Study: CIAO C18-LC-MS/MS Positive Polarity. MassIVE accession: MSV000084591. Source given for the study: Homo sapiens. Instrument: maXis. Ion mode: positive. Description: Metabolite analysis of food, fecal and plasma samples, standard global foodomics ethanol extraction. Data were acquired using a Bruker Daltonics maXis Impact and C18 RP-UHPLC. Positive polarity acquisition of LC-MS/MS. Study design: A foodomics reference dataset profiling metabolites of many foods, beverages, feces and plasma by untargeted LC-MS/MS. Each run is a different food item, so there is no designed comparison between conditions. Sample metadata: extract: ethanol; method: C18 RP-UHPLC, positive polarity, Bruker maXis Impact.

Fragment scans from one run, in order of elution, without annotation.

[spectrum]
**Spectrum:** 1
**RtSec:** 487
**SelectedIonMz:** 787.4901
785.4637=1%|785.3763=1%|784.9660=2%|784.4642=2%|415.1935=1%|413.1754=1%|
375.2057=1%|369.1890=1%|353.1590=1%|323.1489=1%|310.2820=3%|309.2784=17%|
295.1498=2%|279.1212=2%|267.1208=2%|255.1228=1%|237.1108=1%|223.0934=1%|
211.0936=1%|209.0795=3%|197.0782=2%|195.1001=1%|185.0776=6%|184.0736=100%|
183.1031=1%|181.0854=2%|137.0578=2%|133.0863=2%|131.0698=1%|124.9996=1%|
123.0804=1%|123.0417=4%|113.0597=1%|97.0651=1%|89.0604=3%|86.0972=2%

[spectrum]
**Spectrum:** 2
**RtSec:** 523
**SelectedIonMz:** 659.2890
659.2867=100%|387.2022=7%|385.1797=12%|369.1855=9%|345.1526=9%|341.1581=10%|
329.1572=30%|323.1437=8%|313.1631=8%|311.1479=7%|295.1528=9%|283.1158=15%|
279.1181=7%|271.1159=6%|267.1187=9%|255.1204=14%|253.1419=8%|253.1050=8%|
251.1288=6%|237.1090=11%|211.0928=9%|209.0786=22%|197.0762=27%|195.1012=9%|
183.0622=6%|181.0860=15%|179.1064=9%|179.0694=9%|177.0893=8%|169.0876=10%|
165.0529=6%|137.0573=15%|125.0605=6%|123.0801=11%|123.0420=25%|101.0611=7%

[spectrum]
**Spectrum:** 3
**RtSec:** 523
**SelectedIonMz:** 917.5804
917.5811=100%|915.5035=2%|517.2729=2%|485.2333=2%|483.2506=2%|469.2521=2%|
459.2195=3%|443.2267=2%|425.2142=3%|369.1898=3%|325.1672=2%|309.2787=3%|
307.1464=2%|295.1516=3%|293.1741=2%|283.1189=4%|271.1187=2%|255.1176=3%|
251.1256=2%|239.1284=3%|223.0947=2%|211.0953=3%|209.0802=5%|197.0782=3%|
195.0988=5%|184.0727=2%|181.0825=4%|179.1057=3%|177.0901=3%|137.0569=4%|
123.0803=6%|123.0408=2%|115.0743=3%|113.0595=4%|101.0585=2%|97.0649=3%

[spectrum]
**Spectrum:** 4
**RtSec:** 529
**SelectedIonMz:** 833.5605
833.5602=100%|831.5419=5%|830.5293=9%|475.2217=3%|473.2298=3%|471.2128=3%|
459.2192=4%|443.2261=3%|441.2140=3%|415.1910=5%|403.1927=3%|399.2015=4%|
385.1820=3%|369.1924=4%|367.1733=3%|329.1582=3%|311.1481=4%|295.1525=3%|
281.1363=3%|271.1161=3%|267.1199=3%|255.1202=5%|253.1031=5%|251.1295=3%|
237.1079=4%|211.0952=4%|209.0791=6%|197.0782=6%|195.0998=4%|193.0838=3%|
184.0731=10%|181.0860=7%|179.0646=4%|137.0587=4%|123.0806=4%|123.0431=10%

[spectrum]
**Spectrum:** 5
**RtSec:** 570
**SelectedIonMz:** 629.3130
629.3171=22%|385.1835=16%|383.1658=16%|369.1837=28%|341.1604=23%|330.1628=16%|
329.1581=100%|325.1629=51%|323.1437=23%|321.1682=16%|313.1634=33%|311.1482=33%|
295.1531=34%|271.1151=21%|267.1161=19%|255.1208=58%|253.1047=21%|251.1267=23%|
239.1280=16%|239.0899=19%|237.1088=46%|223.0937=29%|221.1155=22%|211.0928=18%|
209.0778=48%|197.0786=59%|195.0999=39%|193.0837=27%|183.0625=26%|181.0850=36%|
179.1042=22%|177.0891=19%|137.0976=21%|137.0580=46%|123.0817=37%|123.0424=62%

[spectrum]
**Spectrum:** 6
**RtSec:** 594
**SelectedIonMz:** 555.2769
555.2806=26%|553.2963=24%|313.1666=24%|311.1477=41%|309.1303=31%|307.1509=29%|
295.1535=44%|295.1161=33%|293.1348=31%|277.1430=26%|267.1202=35%|255.1218=36%|
253.1066=38%|251.1243=39%|237.1106=68%|235.1327=31%|223.0962=23%|221.1173=36%|
209.0759=49%|197.0794=71%|195.1000=51%|193.0848=27%|181.0836=95%|179.0683=32%|
177.0890=26%|163.0751=32%|139.0744=23%|137.0962=35%|137.0569=49%|125.0955=24%|
123.1182=25%|123.0805=51%|123.0422=100%|99.0457=23%|97.0633=31%|95.0856=27%

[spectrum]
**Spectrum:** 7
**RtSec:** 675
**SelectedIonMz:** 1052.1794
1052.1761=100%|1049.6881=2%|1049.5852=1%|789.5394=1%|623.0363=2%|622.0292=13%|
614.4347=2%|613.4357=2%|613.3388=3%|569.3120=2%|481.3522=1%|481.2622=2%|
405.1867=1%|353.3068=2%|349.1804=1%|311.2850=1%|311.1375=1%|310.2825=10%|
309.2790=57%|287.1495=2%|283.2652=2%|267.1194=1%|265.2527=2%|209.0758=1%|
197.0788=1%|179.1083=1%|177.1111=2%|155.1114=1%|155.0703=1%|133.0852=3%|
123.0822=1%|111.0784=1%|109.1066=1%|97.0646=2%|89.0613=3%|83.0873=1%

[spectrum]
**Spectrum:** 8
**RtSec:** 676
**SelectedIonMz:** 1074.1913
1074.1881=100%|1071.7079=2%|1071.5156=1%|657.4621=1%|657.3627=2%|622.0281=7%|
613.3452=3%|569.3954=1%|569.3254=2%|551.3072=1%|525.2994=1%|499.2407=1%|
437.2386=2%|419.2242=2%|401.2220=1%|375.2204=2%|353.3055=2%|335.2946=2%|
331.1783=1%|310.2831=16%|309.2802=64%|283.2628=2%|269.1368=2%|255.1213=1%|
233.1200=1%|193.1943=1%|181.0855=1%|175.0969=2%|153.0864=2%|137.0561=1%|
133.0858=6%|129.0533=1%|123.0811=2%|113.0597=2%|99.0471=2%|97.0640=2%

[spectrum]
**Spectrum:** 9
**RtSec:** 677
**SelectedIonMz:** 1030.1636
1030.1633=100%|1028.1917=2%|1027.6722=1%|1027.5048=1%|1027.1810=1%|701.3907=1%|
657.3593=1%|622.0241=5%|613.4356=1%|569.3962=1%|569.3162=2%|525.2956=1%|
481.2583=2%|393.2092=1%|375.1996=1%|353.3076=2%|311.2817=2%|310.2836=12%|
309.2795=59%|295.1547=1%|284.2682=1%|283.2665=2%|273.2635=1%|237.1126=1%|
221.1355=1%|211.0923=1%|195.1008=1%|181.0836=1%|177.1122=1%|139.1115=1%|
139.0748=1%|133.0871=3%|113.0576=1%|99.0467=1%|97.0663=2%|89.0613=2%

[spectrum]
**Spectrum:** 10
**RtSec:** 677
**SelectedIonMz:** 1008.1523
1008.1499=100%|1005.6640=3%|1005.5067=2%|1005.1630=1%|623.0342=3%|622.0311=10%|
570.4004=1%|569.3080=2%|525.2776=2%|497.2448=1%|485.1934=1%|475.2148=1%|
419.2178=1%|393.2130=2%|381.1956=1%|353.3026=2%|331.1702=1%|311.2864=1%|
310.2831=11%|309.2790=58%|295.1484=1%|293.1316=1%|283.2602=2%|269.1412=2%|
265.2597=1%|255.1273=1%|223.0946=1%|195.1009=2%|181.0858=1%|177.1127=2%|
137.0599=1%|133.0863=5%|123.0832=1%|111.0829=1%|97.0674=1%|89.0617=3%

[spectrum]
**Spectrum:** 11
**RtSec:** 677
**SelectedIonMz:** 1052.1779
1052.1766=100%|1050.6704=1%|1050.1892=1%|1049.6641=2%|1049.2051=2%|657.4510=2%|
657.3581=2%|622.0324=11%|613.4283=1%|613.3398=3%|591.2908=1%|569.3143=4%|
561.2495=2%|545.2499=1%|525.3831=2%|481.2656=1%|463.2552=1%|331.1766=1%|
311.2859=1%|311.1490=1%|310.2814=14%|309.2798=53%|283.2649=2%|265.2527=1%|
250.1197=1%|237.1108=1%|211.0975=1%|197.0816=1%|181.1185=1%|181.0861=1%|
177.1110=4%|133.0869=3%|123.0798=3%|111.0789=1%|99.0450=2%|89.0590=3%

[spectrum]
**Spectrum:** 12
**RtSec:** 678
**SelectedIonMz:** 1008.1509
1008.1507=100%|1005.6782=1%|1005.5075=1%|701.4743=1%|657.3671=2%|623.0230=1%|
622.0327=10%|613.4194=1%|613.3394=2%|569.4032=2%|569.3141=3%|525.3691=1%|
525.2764=1%|473.2458=1%|437.2459=1%|419.2340=1%|310.2827=8%|309.2795=47%|
269.1427=1%|265.2499=1%|235.1351=2%|197.0807=1%|181.0821=1%|177.1113=3%|
177.0850=1%|175.0972=3%|149.1370=1%|137.0584=1%|133.0871=4%|131.0716=1%|
123.0814=3%|123.0421=2%|113.0589=1%|111.0451=1%|97.0637=2%|89.0618=1%

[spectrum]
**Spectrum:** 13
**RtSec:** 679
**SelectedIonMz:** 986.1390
986.1373=100%|983.4992=2%|745.4961=1%|657.4564=1%|622.0196=2%|613.3358=1%|
569.3096=2%|527.2676=1%|525.3797=2%|525.2928=1%|501.2657=1%|497.2337=1%|
481.2655=1%|437.2386=1%|341.1617=1%|329.1568=2%|310.2819=11%|309.2792=57%|
283.2613=3%|265.2515=1%|237.1082=2%|209.0809=2%|197.0774=1%|195.1001=1%|
177.1125=2%|139.0713=1%|137.0958=2%|137.0587=3%|135.0794=1%|133.0857=4%|
123.0814=3%|123.0422=2%|115.0796=2%|113.0582=2%|101.0608=2%|89.0590=1%

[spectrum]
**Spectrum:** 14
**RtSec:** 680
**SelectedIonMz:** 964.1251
964.1255=100%|961.5007=1%|623.0317=2%|622.0285=11%|569.4077=1%|551.3225=2%|
525.3074=2%|489.2272=1%|481.2476=1%|473.2362=1%|443.2290=1%|353.3041=2%|
310.2817=10%|309.2788=41%|287.1497=1%|283.2668=1%|265.2528=1%|255.1157=2%|
253.1084=2%|251.1269=2%|243.1230=1%|211.0950=3%|197.0821=2%|195.1024=2%|
179.1055=1%|139.0742=2%|137.0938=2%|133.0849=2%|131.0715=2%|125.0954=1%|
123.0793=2%|123.0405=2%|121.1038=2%|115.0778=1%|97.0655=2%|89.0610=2%

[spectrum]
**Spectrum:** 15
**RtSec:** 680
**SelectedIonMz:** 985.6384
985.6343=100%|984.1329=1%|983.5016=2%|983.1475=2%|623.0245=2%|622.0297=4%|
613.4295=1%|569.4041=3%|525.3735=1%|525.2839=2%|481.2588=2%|437.2281=1%|
353.3048=1%|329.1594=1%|311.1492=2%|310.2834=10%|309.2796=45%|305.1581=1%|
295.1511=1%|269.1367=2%|255.1176=1%|181.0815=2%|179.1045=1%|179.0697=1%|
175.0948=2%|169.0862=1%|141.0915=2%|139.0753=1%|137.0576=2%|133.0858=2%|
123.0791=2%|123.0431=2%|111.0804=2%|99.0449=2%|97.0658=3%|89.0612=1%

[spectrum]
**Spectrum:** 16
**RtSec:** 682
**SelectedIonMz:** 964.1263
964.1263=100%|961.4606=1%|623.0330=2%|622.0291=10%|613.3337=2%|589.4139=1%|
529.2573=2%|525.3703=1%|525.2862=2%|499.2520=2%|481.2601=1%|469.2003=1%|
345.1517=1%|335.1821=1%|329.1555=2%|311.2847=2%|310.2832=6%|309.2799=46%|
295.1555=2%|267.1217=2%|265.1432=2%|255.1179=2%|211.0963=2%|209.0806=2%|
197.0793=2%|195.1020=1%|177.1086=1%|139.0780=2%|137.0572=1%|133.0878=3%|
125.0620=2%|123.0825=3%|123.0426=2%|113.0609=3%|111.0831=1%|99.0436=2%

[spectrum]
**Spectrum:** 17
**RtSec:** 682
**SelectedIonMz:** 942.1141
942.1104=100%|622.0311=9%|551.2696=1%|525.2859=3%|471.2179=1%|439.1889=2%|
395.2108=1%|339.1415=1%|311.1496=2%|310.2844=7%|309.2791=41%|287.1532=2%|
283.2646=2%|277.1402=1%|267.1194=2%|265.2519=2%|253.1414=1%|237.1084=5%|
221.1145=1%|209.0822=1%|198.0832=1%|195.1018=2%|193.0850=2%|177.1092=1%|
137.0574=3%|133.0861=4%|125.0588=2%|123.1173=2%|123.0833=5%|123.0430=2%|
121.1029=1%|111.0811=2%|109.1007=2%|99.0447=2%|97.0658=4%|89.0588=2%

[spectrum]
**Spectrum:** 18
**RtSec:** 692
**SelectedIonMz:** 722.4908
686.4344=4%|685.4364=17%|665.4604=6%|664.4581=32%|663.4542=67%|610.3997=2%|
609.4016=8%|608.3945=37%|607.3929=91%|554.3378=2%|553.3364=7%|552.3331=36%|
551.3293=100%|497.2741=5%|496.2692=30%|495.2663=89%|440.2099=5%|439.2050=14%|
415.1961=1%|403.1916=2%|387.1943=1%|383.1357=2%|365.1916=1%|329.1579=2%|
255.1214=3%|237.1102=3%|209.0791=2%|197.0792=2%|193.0834=2%|181.0841=2%|
137.0567=1%|124.0885=1%|123.0812=2%|123.0423=3%|121.1008=1%|97.0654=2%

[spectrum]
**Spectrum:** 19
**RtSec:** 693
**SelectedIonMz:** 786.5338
665.4633=4%|664.4575=13%|663.4556=25%|609.3993=4%|608.3970=14%|607.3917=35%|
553.3314=1%|552.3311=13%|551.3292=33%|497.2728=3%|496.2726=11%|495.2674=33%|
440.2050=2%|439.2026=6%|415.1954=1%|409.2142=1%|387.1990=2%|385.1810=1%|
329.1584=2%|255.1218=2%|253.1061=2%|237.1134=1%|221.1119=2%|209.0793=1%|
197.0795=2%|195.0995=2%|193.0817=2%|184.0740=9%|181.0864=1%|137.0585=2%|
125.0913=8%|125.0606=2%|124.0871=100%|123.0819=3%|123.0427=3%|122.0974=4%

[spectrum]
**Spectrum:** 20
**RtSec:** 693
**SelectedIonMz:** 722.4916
686.4412=3%|685.4355=17%|665.4588=6%|664.4571=23%|663.4529=57%|609.3967=8%|
608.3953=37%|607.3914=83%|553.3365=8%|552.3325=34%|551.3293=100%|497.2769=4%|
496.2706=28%|495.2665=92%|495.2055=1%|441.2062=1%|440.2077=6%|439.2039=19%|
403.1895=1%|383.1446=2%|329.1587=1%|255.1166=1%|237.1104=1%|209.0782=1%|
197.0800=1%|183.0623=1%|181.0824=1%|179.1058=1%|139.0757=1%|137.0967=1%|
137.0585=1%|124.0853=1%|123.1179=1%|123.0804=3%|123.0417=2%|97.0655=2%

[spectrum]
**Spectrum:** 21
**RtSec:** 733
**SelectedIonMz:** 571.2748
571.2748=23%|569.2921=37%|341.1547=18%|329.1583=100%|323.1467=19%|313.1614=41%|
311.1462=38%|309.1688=25%|295.1501=34%|295.1153=23%|293.1375=19%|283.1149=19%|
271.1155=22%|267.1178=21%|255.1201=75%|253.1056=32%|251.1269=30%|239.1241=18%|
237.1104=46%|235.1300=23%|223.0952=47%|209.0779=30%|207.1010=24%|197.0781=59%|
195.0987=39%|193.0831=25%|183.0640=36%|181.0844=51%|179.0683=23%|177.0881=24%|
139.0744=21%|137.0573=41%|124.0852=19%|123.0832=24%|123.0424=81%|121.0632=21%

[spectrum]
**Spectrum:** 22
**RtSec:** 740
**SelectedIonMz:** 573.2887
571.4735=30%|571.3104=17%|571.2746=17%|383.2065=14%|330.1630=14%|329.1574=100%|
327.1419=16%|313.1629=26%|311.1462=19%|297.1288=17%|295.1529=19%|283.1175=24%|
271.1136=27%|269.1362=16%|267.1219=25%|255.1225=70%|253.1420=31%|253.1045=23%|
251.1262=21%|239.1257=20%|237.1467=13%|237.1095=33%|235.1302=14%|223.0942=13%|
211.0936=27%|209.0788=30%|197.0785=43%|195.0987=33%|193.0844=24%|183.0621=22%|
181.0838=72%|179.1044=13%|179.0659=14%|165.0525=17%|137.0573=52%|123.0420=78%

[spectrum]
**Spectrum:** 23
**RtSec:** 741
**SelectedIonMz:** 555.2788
553.2828=39%|367.1744=26%|341.1555=22%|329.1585=28%|323.1492=22%|313.1599=28%|
311.1484=38%|309.1288=33%|297.1304=26%|295.1552=28%|295.1172=26%|293.1375=29%|
283.1156=35%|281.0999=22%|267.1222=31%|255.1198=73%|253.1399=24%|251.1294=40%|
237.1104=45%|235.1322=26%|225.0731=25%|223.0944=33%|209.0785=52%|197.0784=43%|
195.0994=60%|193.0829=44%|181.0850=56%|179.0668=22%|177.0881=31%|164.0804=33%|
163.0737=31%|138.0644=31%|137.0573=53%|123.0805=28%|123.0422=100%|121.0618=35%

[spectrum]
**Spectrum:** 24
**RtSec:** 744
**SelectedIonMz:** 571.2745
569.2928=28%|367.1797=22%|330.1593=22%|329.1567=99%|327.1449=25%|323.1432=38%|
313.1646=36%|311.1455=37%|307.1541=20%|297.1351=23%|295.1502=24%|295.1133=28%|
281.1351=22%|269.1384=28%|267.1195=68%|255.1190=63%|253.1377=23%|253.1053=23%|
251.1287=22%|239.1261=22%|237.1094=53%|235.1302=28%|223.0953=30%|209.0800=59%|
207.1000=25%|197.0769=56%|195.0988=61%|193.0855=40%|183.0625=26%|181.0842=88%|
179.1038=24%|163.0722=29%|138.0638=22%|137.0569=65%|123.0420=100%|121.0634=23%

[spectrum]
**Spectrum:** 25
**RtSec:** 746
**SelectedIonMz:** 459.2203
459.2237=21%|457.3489=18%|457.2373=25%|403.2849=19%|329.1573=35%|327.1742=16%|
327.1472=13%|325.1606=15%|311.1469=13%|271.1126=29%|269.1348=31%|265.1427=13%|
256.1258=15%|255.1222=84%|253.1075=24%|239.0895=23%|237.1447=15%|237.1104=23%|
211.0943=16%|209.0774=31%|197.0806=48%|195.0996=28%|193.0848=24%|184.0639=12%|
183.0632=54%|181.0821=59%|179.1030=12%|179.0681=20%|177.0913=12%|165.0526=28%|
163.0733=12%|151.0739=18%|138.0640=20%|137.0567=38%|123.0420=100%|97.0667=12%

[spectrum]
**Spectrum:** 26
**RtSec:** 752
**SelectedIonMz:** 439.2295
439.2302=34%|437.2141=43%|311.1498=15%|309.1686=12%|307.1518=17%|295.1494=13%|
293.1354=14%|281.1021=12%|277.1404=17%|267.1205=29%|255.1191=26%|253.1061=14%|
251.1255=37%|251.0891=15%|249.1109=28%|237.1092=55%|235.1324=32%|235.0934=15%|
223.0952=18%|221.1138=18%|209.0791=50%|197.0769=25%|195.0993=34%|193.0841=26%|
191.0702=15%|183.0639=17%|181.0857=28%|179.1038=19%|179.0669=32%|177.0890=34%|
165.0506=14%|137.0580=25%|124.0864=20%|123.0798=16%|123.0420=100%|121.0640=22%

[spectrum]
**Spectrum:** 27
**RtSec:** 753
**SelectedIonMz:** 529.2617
529.2612=24%|527.2886=35%|527.2441=23%|339.1789=17%|329.1560=38%|325.1610=31%|
311.1478=19%|307.1486=16%|283.1135=33%|281.1370=23%|279.1221=26%|267.1220=53%|
265.1047=17%|255.1229=42%|253.1031=18%|251.1269=16%|251.0897=19%|249.1087=17%|
239.1250=23%|237.1101=38%|235.1305=27%|223.0935=41%|211.0927=28%|209.0796=70%|
207.0999=17%|197.0778=55%|195.0998=39%|193.0847=29%|183.0611=19%|181.0835=72%|
179.1040=21%|179.0691=33%|153.0521=19%|151.0735=17%|137.0576=37%|123.0419=100%

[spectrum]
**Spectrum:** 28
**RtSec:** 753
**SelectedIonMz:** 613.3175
613.3126=27%|367.1738=22%|341.1599=36%|339.1420=23%|329.1580=100%|327.1429=22%|
325.1613=26%|323.1486=39%|313.1615=59%|311.1468=64%|309.1690=29%|309.1310=34%|
307.1561=34%|295.1516=50%|293.1367=36%|283.1137=23%|267.1177=30%|256.1250=24%|
255.1203=65%|253.1048=45%|251.1255=22%|251.0898=23%|237.1106=66%|235.1322=22%|
223.0963=35%|221.1154=29%|209.0788=64%|197.0781=47%|195.0984=47%|193.0845=42%|
183.0627=33%|181.0847=82%|179.0680=30%|163.0741=23%|137.0573=47%|123.0422=99%

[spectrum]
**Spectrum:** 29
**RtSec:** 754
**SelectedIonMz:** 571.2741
571.2747=18%|569.2910=27%|341.1557=17%|329.1562=78%|327.1776=16%|325.1613=27%|
313.1606=43%|311.1476=19%|297.1313=17%|295.1501=20%|293.1330=15%|283.1168=19%|
281.1420=16%|279.1234=18%|267.1198=23%|255.1215=59%|253.1405=16%|253.1050=15%|
251.1275=20%|239.0892=13%|237.1098=51%|235.1299=20%|223.0929=28%|211.0957=22%|
209.0795=32%|197.0786=59%|195.0999=35%|193.0819=27%|183.0629=26%|181.0842=63%|
179.1047=16%|179.0686=17%|165.0510=16%|163.0730=14%|137.0566=36%|123.0418=100%

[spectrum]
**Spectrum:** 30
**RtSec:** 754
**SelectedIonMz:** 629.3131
629.3170=15%|627.3289=12%|387.2025=13%|369.1876=16%|367.1783=14%|353.1601=14%|
341.1599=35%|339.1440=12%|329.1577=100%|327.1436=17%|325.1612=28%|323.1476=29%|
313.1644=30%|311.1463=23%|309.1303=12%|295.1536=17%|267.1180=16%|255.1212=50%|
253.1040=20%|251.1288=12%|237.1113=16%|235.1303=14%|223.0934=23%|209.0780=26%|
197.0783=36%|195.0987=22%|193.0863=14%|183.0634=21%|181.0839=32%|179.1047=14%|
179.0684=12%|165.0544=12%|163.0752=13%|138.0653=12%|137.0575=44%|123.0420=34%
